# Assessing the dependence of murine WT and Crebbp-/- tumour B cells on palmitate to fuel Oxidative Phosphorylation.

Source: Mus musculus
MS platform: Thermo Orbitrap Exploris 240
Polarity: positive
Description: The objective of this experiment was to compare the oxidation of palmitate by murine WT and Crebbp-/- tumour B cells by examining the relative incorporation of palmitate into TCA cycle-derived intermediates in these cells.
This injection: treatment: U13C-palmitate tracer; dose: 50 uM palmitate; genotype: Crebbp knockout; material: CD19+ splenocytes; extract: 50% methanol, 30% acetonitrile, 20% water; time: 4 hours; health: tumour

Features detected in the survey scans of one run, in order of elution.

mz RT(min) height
212.053 16.51 5.3e4
96.957 16.55 1.3e5
101.079 16.56 3.7e5
194.118 16.60 1.1e6
118.086 16.60 5.7e5
186.124 16.60 2.8e5
601.288 16.61 7.7e4
212.088 16.63 3.4e5
273.960 16.63 1.3e5
95.061 16.66 8.7e5
582.273 16.66 1.9e5
175.133 16.66 6.8e4
339.621 16.69 1.4e5
406.189 16.74 1.1e6
194.118 16.74 1.1e6
600.284 16.74 2.7e5
274.944 16.74 8.3e4
511.733 16.78 2.6e5
118.086 16.79 6.0e5
102.055 16.79 2.9e5
212.090 16.81 3.2e5
203.081 16.81 2.5e5
343.165 16.86 7.5e4
218.984 16.86 5.3e4
186.124 16.91 2.7e5
446.169 16.93 1.6e5
212.089 16.94 3.4e5
374.904 16.98 1.0e5
212.052 16.99 6.5e4
397.184 17.01 4.0e5
114.078 17.01 5.2e4
102.055 17.03 3.3e5
656.253 17.08 3.4e5
503.230 17.08 9.9e4
445.165 17.09 9.9e5
216.066 17.09 9.4e4
176.092 17.09 6.2e4
239.139 17.11 6.3e5
101.079 17.11 3.8e5
212.088 17.11 3.7e5
96.957 17.13 1.3e5
710.078 17.13 5.6e4
297.960 17.14 7.2e4
194.118 17.16 1.1e6
502.728 17.16 1.6e5
212.137 17.16 7.4e4
139.018 17.18 2.0e5
206.102 17.18 5.1e4
212.053 17.19 6.0e4
578.274 17.19 5.4e4
100.078 17.19 5.4e4
186.124 17.21 3.2e5
231.134 17.21 8.0e4
95.061 17.22 8.7e5
447.161 17.22 1.0e5
397.686 17.24 1.4e5
118.086 17.26 5.8e5
354.036 17.27 6.5e4
98.071 17.31 9.8e4
103.087 17.32 7.1e4
212.112 17.32 5.3e4
212.089 17.34 4.1e5
212.077 17.34 7.8e4
657.256 17.36 1.1e5
175.133 17.36 6.9e4
212.051 17.36 5.1e4
101.079 17.37 4.4e5
212.102 17.39 4.2e5
407.193 17.39 9.2e4
425.179 17.39 5.8e4
118.086 17.41 5.9e5
198.001 17.41 1.1e5
212.053 17.42 6.6e4
215.103 17.42 6.1e4
194.118 17.44 1.1e6
315.159 17.44 2.0e5
257.153 17.44 6.4e4
101.079 17.46 4.3e5
212.138 17.46 6.8e4
219.983 17.46 6.5e4
196.080 17.50 6.9e4
143.040 17.54 6.5e4
252.049 17.54 5.2e4
118.086 17.55 5.8e5
311.945 17.55 5.1e4
226.992 17.57 1.5e5
197.017 17.57 1.2e5
194.118 17.59 1.1e6
423.183 17.59 6.2e5
239.139 17.59 6.0e5
382.201 17.60 1.6e5
101.079 17.62 4.1e5
212.112 17.64 6.3e4
168.096 17.65 7.2e4
213.092 17.67 1.7e5
323.175 17.67 7.3e4
212.106 17.69 1.3e5
119.040 17.69 1.1e5
212.052 17.69 6.8e4
250.994 17.72 6.1e4
194.118 17.77 9.4e5
828.257 17.77 5.4e4
212.090 17.79 4.1e5
118.086 17.80 5.6e5
137.984 17.80 6.4e4
174.001 17.84 7.4e4
95.061 17.85 6.6e5
351.938 17.85 9.4e4
98.071 17.87 1.2e5
95.061 17.88 7.2e5
118.086 17.88 5.4e5
450.011 17.88 5.5e4
482.232 17.90 1.5e5
96.957 17.93 1.4e5
375.938 17.93 5.1e4
194.118 17.95 9.9e5
112.087 17.95 9.7e5
98.071 17.95 1.1e5
219.971 17.95 5.4e4
253.133 17.98 1.5e5
233.968 17.98 9.6e4
442.266 17.98 7.4e4
194.118 18.02 9.9e5
175.133 18.02 5.6e4
186.124 18.03 3.0e5
212.088 18.07 3.3e5
139.018 18.07 1.7e5
256.984 18.07 5.9e4
292.142 18.08 1.3e5
212.052 18.08 6.5e4
112.087 18.12 9.4e5
90.091 18.12 5.3e5
194.085 18.13 1.1e6
95.061 18.13 6.7e5
97.991 18.15 3.6e5
84.044 18.15 7.8e4
175.133 18.15 6.2e4
112.087 18.20 9.1e5
300.645 18.23 4.3e5
212.110 18.23 5.4e4
118.086 18.25 5.2e5
212.089 18.28 4.1e5
175.133 18.28 5.6e4
212.053 18.33 7.2e4
212.102 18.35 4.1e5
139.018 18.35 1.9e5
194.118 18.37 9.6e5
274.994 18.40 7.2e4
175.133 18.40 5.9e4
213.095 18.42 4.3e5
171.149 18.43 2.5e5
120.066 18.45 5.9e4
102.055 18.47 3.7e5
212.089 18.50 3.8e5
212.089 18.55 4.2e5
212.139 18.55 5.3e4
194.118 18.58 8.6e5
101.079 18.58 4.2e5
212.099 18.60 8.7e5
112.087 18.60 7.0e5
95.061 18.60 5.6e5
212.103 18.60 3.7e5
462.147 18.63 8.7e4
194.118 18.65 8.1e5
212.089 18.65 3.3e5
118.086 18.67 4.4e5
175.133 18.70 5.3e4
239.139 18.71 6.2e5
301.147 18.71 1.2e5
112.087 18.75 7.2e5
139.018 18.75 1.9e5
346.982 18.76 5.7e4
194.118 18.80 7.5e5
100.074 18.87 7.6e4
100.078 18.90 6.4e4
102.055 18.95 4.0e5
280.121 18.95 1.3e5
175.133 18.95 5.5e4
123.040 19.00 2.2e5
139.018 19.00 2.0e5
77.070 19.00 5.5e4
290.035 19.05 1.8e5
162.929 19.05 1.4e5
356.006 19.05 1.1e5
275.091 19.05 8.8e4
122.006 19.05 6.5e4
162.076 19.06 5.6e4
212.089 19.08 3.6e5
291.069 19.08 1.7e5
274.057 19.08 8.2e4
343.165 19.08 5.2e4
194.085 19.10 1.1e6
95.061 19.10 9.3e5
271.227 19.10 7.7e4
212.090 19.11 3.3e5
328.011 19.11 6.4e4
194.118 19.13 8.6e5
212.102 19.13 3.9e5
251.054 19.13 6.8e4
616.288 19.15 9.4e4
